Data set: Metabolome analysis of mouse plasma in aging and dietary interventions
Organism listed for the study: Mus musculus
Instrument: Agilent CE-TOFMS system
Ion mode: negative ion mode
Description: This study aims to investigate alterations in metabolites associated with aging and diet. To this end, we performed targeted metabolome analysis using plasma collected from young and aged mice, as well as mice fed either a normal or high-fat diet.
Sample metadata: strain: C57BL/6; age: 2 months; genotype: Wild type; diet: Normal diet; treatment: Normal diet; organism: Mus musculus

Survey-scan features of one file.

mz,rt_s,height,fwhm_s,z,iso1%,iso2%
61.550,618,1.8e3,7,-,-,-
65.997,618,1.4e3,5,-,-,-
60.184,619,6.9e3,11,-,-,-
61.313,619,2.1e3,7,-,-,-
77.022,619,2.1e3,9,-,-,-
118.109,619,2.0e3,7,-,-,-
92.162,620,5.8e3,5,-,-,-
61.354,620,2.0e3,6,-,-,-
60.166,620,7.0e3,11,-,-,-
60.405,620,4.7e3,7,-,-,-
106.025,620,2.0e3,11,-,-,-
58.941,621,4.6e3,7,-,-,-
61.408,621,1.9e3,7,-,-,-
59.859,622,9.0e3,5,-,-,-
61.787,622,1.4e3,6,-,-,-
61.345,622,2.3e3,6,-,-,-
682.021,622,1.5e3,24,-,-,-
120.613,623,3.4e3,5,-,-,-
96.974,624,1.8e3,19,-,-,-
152.059,624,1.8e3,5,-,-,-
121.650,624,1.6e3,4,-,-,-
61.636,624,1.5e3,5,-,-,-
119.745,624,1.0e4,12,-,-,-
124.035,624,2.4e3,13,-,-,-
118.882,625,1.5e3,7,-,-,-
118.154,626,2.0e3,4,-,-,-
118.388,626,1.9e3,5,-,-,-
118.590,626,1.7e3,7,-,-,-
123.993,626,1.7e3,8,-,-,-
61.874,626,1.4e3,7,-,-,-
94.016,627,4.8e3,202,-,-,-
60.908,627,2.7e3,7,-,-,-
61.833,628,1.4e3,9,-,-,-
120.434,628,4.2e3,4,-,-,-
681.036,628,2.5e3,230,-,-,-
65.996,628,1.5e3,3,-,-,-
152.063,629,2.0e3,7,-,-,-
61.664,629,1.5e3,8,-,-,-
60.378,630,4.9e3,5,-,-,-
58.909,630,4.2e3,7,-,-,-
60.509,630,4.1e3,4,-,-,-
119.923,630,7.3e3,4,-,-,-
120.281,630,5.4e3,4,-,-,-
120.344,630,4.9e3,5,-,-,-
60.600,630,3.9e3,9,-,-,-
60.718,630,3.3e3,3,-,-,-
194.984,630,2.7e3,18,-,-,-
60.283,631,5.6e3,5,-,-,-
121.137,631,2.6e3,7,-,-,-
118.236,632,2.0e3,5,-,-,-
92.621,632,1.7e3,5,-,-,-
60.690,633,3.2e3,6,-,-,-
92.504,633,2.2e3,5,-,-,-
92.403,634,2.6e3,6,-,-,-
121.502,634,1.8e3,4,-,-,-
275.021,634,4.3e3,3,-,-,-
120.580,634,3.7e3,5,-,-,-
72.994,634,1.7e3,70,-,-,-
60.315,635,5.4e3,9,-,-,-
58.967,635,4.3e3,5,-,-,-
60.247,636,6.1e3,6,-,-,-
58.776,636,4.2e3,3,-,-,-
61.090,636,3.0e3,11,-,-,-
121.637,636,1.6e3,9,-,-,-
120.209,637,6.9e3,9,-,-,-
120.766,637,2.9e3,6,-,-,-
124.035,637,2.5e3,23,-,-,-
121.246,637,2.2e3,7,-,-,-
92.436,637,2.7e3,9,-,-,-
60.926,637,2.6e3,6,-,-,-
73.030,637,2.1e3,28,-,-,-
118.375,637,2.0e3,7,-,-,-
66.000,637,1.5e3,13,-,-,-
118.514,638,1.8e3,5,-,-,-
194.989,639,2.3e3,9,-,-,-
60.166,639,7.1e3,11,-,-,-
62.027,639,2.4e3,6,-,-,-
118.933,639,1.8e3,6,-,-,-
89.025,639,1.4e3,40,-,-,-
60.772,641,3.0e3,9,-,-,-
61.162,641,2.4e3,11,-,-,-
59.932,641,7.8e3,11,-,-,-
120.280,641,5.4e3,6,-,-,-
123.990,642,2.0e3,7,-,-,-
61.427,642,1.9e3,11,-,-,-
106.025,643,1.8e3,6,-,-,-
118.502,643,1.8e3,4,-,-,-
60.881,643,2.6e3,5,-,-,-
92.380,644,2.9e3,6,-,-,-
60.437,646,4.6e3,5,-,-,-
682.021,646,1.7e3,6,-,-,-
60.166,647,7.2e3,7,-,-,-
121.239,647,2.3e3,5,-,-,-
118.016,647,1.8e3,5,-,-,-
92.196,648,4.8e3,6,-,-,-
58.909,648,4.4e3,7,-,-,-
194.989,648,2.2e3,11,-,-,-
244.985,648,2.2e3,100,-,-,-
120.459,649,4.3e3,3,-,-,-
144.996,649,2.3e3,112,-,-,-
121.278,649,2.1e3,12,-,-,-
118.173,649,2.0e3,5,-,-,-
152.064,649,1.8e3,5,-,-,-
61.824,649,1.5e3,9,-,-,-
119.936,650,7.2e3,5,-,-,-
152.059,650,2.0e3,49,-,-,-
77.022,650,1.8e3,7,-,-,-
121.586,650,1.7e3,5,-,-,-
682.030,650,1.5e3,4,-,-,-
92.335,651,3.4e3,11,-,-,-
61.090,651,3.0e3,6,-,-,-
118.927,651,1.7e3,4,-,-,-
120.173,653,7.6e3,5,-,-,-
60.184,653,6.9e3,25,-,-,-
61.354,653,2.0e3,7,-,-,-
106.021,653,1.6e3,4,-,-,-
119.988,654,6.1e3,5,-,-,-
58.937,654,4.7e3,5,-,-,-
62.028,654,2.4e3,10,-,-,-
194.984,655,2.4e3,13,-,-,-
118.091,655,2.0e3,5,-,-,-
60.166,656,6.9e3,4,-,-,-
61.290,656,2.3e3,8,-,-,-
60.963,657,2.5e3,6,-,-,-
58.918,658,4.0e3,7,-,-,-
682.029,658,1.5e3,4,-,-,-
61.258,659,2.4e3,6,-,-,-
61.573,659,1.6e3,3,-,-,-
65.998,660,1.6e3,17,-,-,-
344.977,660,1.5e3,55,-,-,-
61.377,661,2.0e3,6,-,-,-
77.996,661,4.7e3,71,-,-,-
92.291,661,3.6e3,6,-,-,-
61.090,661,3.3e3,9,-,-,-
118.921,661,1.7e3,5,-,-,-
60.184,662,6.7e3,9,-,-,-
60.582,662,3.7e3,9,-,-,-
92.313,662,3.5e3,11,-,-,-
118.850,662,1.6e3,5,-,-,-
72.995,663,1.5e3,86,-,-,-
118.362,663,1.9e3,6,-,-,-
61.769,663,1.5e3,14,-,-,-
61.272,664,2.2e3,7,-,-,-
61.408,664,1.9e3,5,-,-,-
121.444,664,1.8e3,4,-,-,-
118.603,664,1.6e3,7,-,-,-
58.874,665,3.9e3,4,-,-,-
121.855,665,1.5e3,5,-,-,-
120.472,666,4.0e3,8,-,-,-
61.208,666,2.2e3,5,-,-,-
61.482,666,1.8e3,7,-,-,-
60.148,667,7.3e3,3,-,-,-
682.021,667,1.5e3,8,-,-,-
92.191,667,5.0e3,9,-,-,-
120.894,667,2.7e3,4,-,-,-
123.992,667,1.9e3,13,-,-,-
61.627,668,1.8e3,9,-,-,-
62.028,669,2.4e3,3,-,-,-
118.318,669,2.1e3,5,-,-,-
62.066,669,1.5e3,9,-,-,-
61.742,669,1.4e3,6,-,-,-
119.847,671,7.8e3,5,-,-,-
75.980,671,2.7e3,574,-,-,-
134.044,671,2.8e3,151,-,-,-
118.451,672,1.9e3,7,-,-,-
119.975,673,6.1e3,8,-,-,-
60.315,673,5.4e3,5,-,-,-
118.933,673,1.8e3,4,-,-,-
60.577,674,4.1e3,11,-,-,-
120.958,675,2.4e3,7,-,-,-
129.966,676,2.6e3,7,-,-,-
62.957,676,1.5e3,6,-,-,-
60.243,677,6.0e3,7,-,-,-
61.245,677,2.3e3,5,-,-,-
121.208,677,2.3e3,7,-,-,-
92.229,678,4.8e3,5,-,-,-
60.686,678,3.3e3,9,-,-,-
131.036,678,2.5e3,4,-,-,-
118.362,678,2.0e3,6,-,-,-
61.450,678,1.8e3,7,-,-,-
61.135,679,2.6e3,6,-,-,-
60.166,679,7.1e3,17,-,-,-
60.184,679,6.9e3,13,-,-,-
60.790,679,3.0e3,13,-,-,-
121.560,679,1.6e3,9,-,-,-
61.810,679,1.4e3,5,-,-,-
121.419,680,1.9e3,10,-,-,-
121.791,680,1.5e3,5,-,-,-
58.883,681,4.2e3,5,-,-,-
60.799,681,3.0e3,5,-,-,-
120.173,681,7.1e3,8,-,-,-
60.274,681,5.8e3,9,-,-,-
118.273,681,2.0e3,4,-,-,-
118.521,681,1.8e3,5,-,-,-
92.672,681,1.5e3,7,-,-,-
118.148,682,1.9e3,7,-,-,-
62.031,683,2.5e3,6,-,-,-
120.977,683,2.5e3,12,-,-,-
682.024,683,1.5e3,8,-,-,-
121.368,684,1.9e3,5,-,-,-
59.796,685,1.1e4,4,-,-,-
61.673,685,1.7e3,5,-,-,-
92.162,685,5.8e3,7,-,-,-
60.658,685,3.5e3,7,-,-,-
58.860,686,4.3e3,11,-,-,-
106.021,686,1.9e3,19,-,-,-
118.362,687,2.0e3,8,-,-,-
61.240,687,2.2e3,5,-,-,-
152.059,687,1.7e3,21,-,-,-
60.292,688,5.6e3,8,-,-,-
118.476,688,1.9e3,8,-,-,-
61.094,689,3.1e3,5,-,-,-
92.246,689,4.2e3,5,-,-,-
121.521,689,1.8e3,4,-,-,-
61.765,689,1.5e3,10,-,-,-
58.455,690,1.5e3,6,-,-,-
58.749,691,4.3e3,7,-,-,-
61.190,691,2.4e3,9,-,-,-
61.212,691,2.3e3,5,-,-,-
194.984,691,2.3e3,5,-,-,-
121.285,691,2.1e3,5,-,-,-
120.741,692,3.0e3,5,-,-,-
120.408,693,4.4e3,9,-,-,-
60.482,693,4.2e3,5,-,-,-
60.374,694,5.0e3,11,-,-,-
120.364,694,4.8e3,4,-,-,-
119.802,695,9.5e3,9,-,-,-
118.704,695,1.8e3,3,-,-,-
92.191,695,5.8e3,3,-,-,-
61.513,695,1.8e3,3,-,-,-
120.549,696,3.6e3,6,-,-,-
77.024,696,1.6e3,14,-,-,-
60.355,697,5.2e3,5,-,-,-
58.937,697,4.7e3,12,-,-,-
60.636,697,3.5e3,6,-,-,-
62.032,698,2.5e3,9,-,-,-
194.984,698,2.4e3,15,-,-,-
118.483,698,1.9e3,5,-,-,-
92.162,699,6.2e3,5,-,-,-
60.464,699,4.3e3,5,-,-,-
61.705,699,1.7e3,7,-,-,-
294.982,699,1.6e3,17,-,-,-
58.598,699,3.5e3,5,-,-,-
118.533,699,1.9e3,7,-,-,-
60.301,700,5.5e3,4,-,-,-
121.304,700,2.0e3,6,-,-,-
120.281,701,5.5e3,7,-,-,-
60.854,701,2.8e3,5,-,-,-
121.201,701,2.4e3,4,-,-,-
120.173,703,7.5e3,20,-,-,-
120.907,703,2.6e3,7,-,-,-
60.944,703,2.5e3,5,-,-,-
61.413,703,2.1e3,7,-,-,-
118.477,703,1.9e3,3,-,-,-
58.678,703,4.2e3,6,-,-,-
124.035,703,2.4e3,24,3,24,-
94.992,703,2.1e3,63,-,-,-
61.299,704,2.5e3,4,-,-,-
123.989,704,2.0e3,10,-,-,-
118.324,705,2.0e3,3,-,-,-
118.009,705,1.7e3,5,-,-,-
118.736,705,1.6e3,4,-,-,-
117.960,705,1.6e3,14,-,-,-
60.184,705,7.1e3,21,-,-,-
60.220,705,6.6e3,9,-,-,-
58.776,705,4.3e3,7,-,-,-
60.618,706,3.6e3,6,-,-,-
62.029,706,2.6e3,5,-,-,-
118.388,706,1.9e3,7,-,-,-
61.573,706,1.9e3,5,-,-,-
106.021,706,1.8e3,31,-,-,-
61.948,706,1.5e3,5,-,-,-
60.256,707,6.0e3,6,-,-,-
194.989,707,2.0e3,10,-,-,-
60.148,709,7.3e3,7,-,-,-
61.381,709,2.3e3,5,-,-,-
61.719,709,1.7e3,9,-,-,-
58.829,710,4.1e3,6,-,-,-
60.822,710,2.9e3,7,-,-,-
60.940,710,2.6e3,7,-,-,-
61.655,710,1.8e3,5,-,-,-
118.933,710,1.7e3,10,-,-,-
118.590,711,1.7e3,5,-,-,-
60.963,711,2.6e3,3,-,-,-
118.901,711,1.7e3,5,-,-,-
60.112,713,8.8e3,6,-,-,-
60.166,713,6.9e3,9,-,-,-
61.491,713,2.0e3,5,-,-,-
118.400,713,1.9e3,6,-,-,-
123.990,713,1.8e3,7,-,-,-
121.573,713,1.6e3,7,-,-,-
683.011,713,1.5e3,57,-,-,-
207.010,713,1.4e3,8,-,-,-
62.149,713,1.4e3,3,-,-,-
120.173,714,7.3e3,8,-,-,-
62.032,715,2.7e3,5,-,-,-
61.774,715,1.6e3,5,-,-,-
62.066,715,1.5e3,5,-,-,-
60.202,716,6.7e3,6,-,-,-
118.255,716,2.1e3,9,-,-,-
92.514,716,2.0e3,5,-,-,-
61.805,716,1.5e3,6,-,-,-
121.811,716,1.4e3,6,-,-,-
58.901,717,4.2e3,5,-,-,-
59.954,718,7.5e3,4,-,-,-
60.184,718,6.6e3,9,-,-,-
60.745,718,3.2e3,6,-,-,-
118.958,718,1.7e3,5,-,-,-
106.025,718,1.5e3,5,-,-,-
65.998,718,1.5e3,15,-,-,-
61.445,719,1.9e3,5,-,-,-
118.135,720,2.0e3,7,-,-,-
75.983,720,1.8e3,7,-,-,-
120.568,721,3.7e3,4,-,-,-
120.395,722,4.7e3,5,-,-,-
58.580,722,3.3e3,9,-,-,-
152.063,722,1.7e3,14,-,-,-
120.728,723,3.1e3,7,-,-,-
77.023,723,1.7e3,9,-,-,-
121.522,724,1.8e3,7,-,-,-
58.843,725,4.4e3,3,-,-,-
209.030,726,2.8e3,3,-,-,-
194.988,726,2.3e3,8,-,-,-
92.162,727,9.4e3,11,-,-,-
58.820,727,4.1e3,7,-,-,-
60.166,727,7.1e3,10,-,-,-
58.941,727,4.7e3,7,-,-,-
60.699,727,3.3e3,7,-,-,-
60.890,727,2.7e3,5,-,-,-
60.681,728,3.3e3,6,-,-,-
61.217,728,2.5e3,5,-,-,-
121.227,728,2.2e3,9,-,-,-
118.413,728,2.0e3,13,-,-,-
118.640,728,1.8e3,5,-,-,-
92.190,729,5.4e3,14,-,-,-
60.600,729,3.6e3,5,-,-,-
118.730,729,1.8e3,5,-,-,-
58.651,730,4.1e3,5,-,-,-
60.564,730,3.7e3,4,-,-,-
60.654,730,3.2e3,6,-,-,-
61.659,730,1.6e3,5,-,-,-
61.113,731,2.8e3,5,-,-,-
123.993,731,2.0e3,13,-,-,-
294.981,731,1.7e3,23,-,-,-
92.224,731,4.5e3,13,-,-,-
77.997,731,4.3e3,83,-,-,-
124.040,731,2.2e3,9,-,-,-
92.515,731,2.0e3,3,-,-,-
61.573,732,1.7e3,5,-,-,-
121.766,732,1.5e3,4,-,-,-
106.021,733,1.8e3,8,-,-,-
120.920,733,2.4e3,3,-,-,-
61.208,733,2.4e3,7,-,-,-
121.227,733,2.3e3,5,-,-,-
118.110,733,1.8e3,4,-,-,-
118.154,735,2.0e3,7,-,-,-
92.638,735,1.6e3,5,-,-,-
61.226,735,2.4e3,8,-,-,-
68.998,736,4.3e3,3,-,-,-
58.731,736,4.1e3,7,-,-,-
120.511,736,3.7e3,4,-,-,-
121.381,736,2.0e3,6,-,-,-
118.426,736,1.8e3,8,-,-,-
118.933,736,1.8e3,10,-,-,-
118.590,736,1.8e3,5,-,-,-
734.009,736,1.7e3,3,-,-,-
124.035,737,2.3e3,15,-,-,-
61.619,737,1.7e3,5,-,-,-
120.326,737,4.8e3,6,-,-,-
58.475,739,1.8e3,4,-,-,-
344.977,739,1.4e3,98,-,-,-
58.887,740,4.1e3,3,-,-,-
194.984,740,2.3e3,22,-,-,-
92.487,740,2.1e3,3,-,-,-
121.169,742,2.5e3,4,-,-,-
61.408,742,1.9e3,11,-,-,-
60.184,743,7.3e3,23,-,-,-
123.993,743,2.0e3,14,-,-,-
152.064,743,1.9e3,3,-,-,-
121.816,743,1.5e3,3,-,-,-
60.129,743,8.9e3,4,-,-,-
120.370,743,4.6e3,3,-,-,-
77.022,743,1.5e3,9,-,-,-
60.166,744,6.8e3,4,-,-,-
60.274,744,5.9e3,9,-,-,-
61.829,744,1.5e3,6,-,-,-
61.491,745,1.8e3,9,-,-,-
92.268,745,4.0e3,11,-,-,-
61.646,745,1.6e3,3,-,-,-
106.025,746,1.8e3,9,-,-,-
118.003,746,1.8e3,7,-,-,-
60.121,747,8.9e3,11,-,-,-
92.218,747,4.9e3,9,-,-,-
121.624,747,1.6e3,7,-,-,-
61.673,748,1.6e3,6,-,-,-
120.677,749,3.2e3,5,-,-,-
118.805,749,1.6e3,5,-,-,-
119.988,749,6.0e3,5,-,-,-
120.173,751,7.1e3,7,-,-,-
61.354,751,2.1e3,5,-,-,-
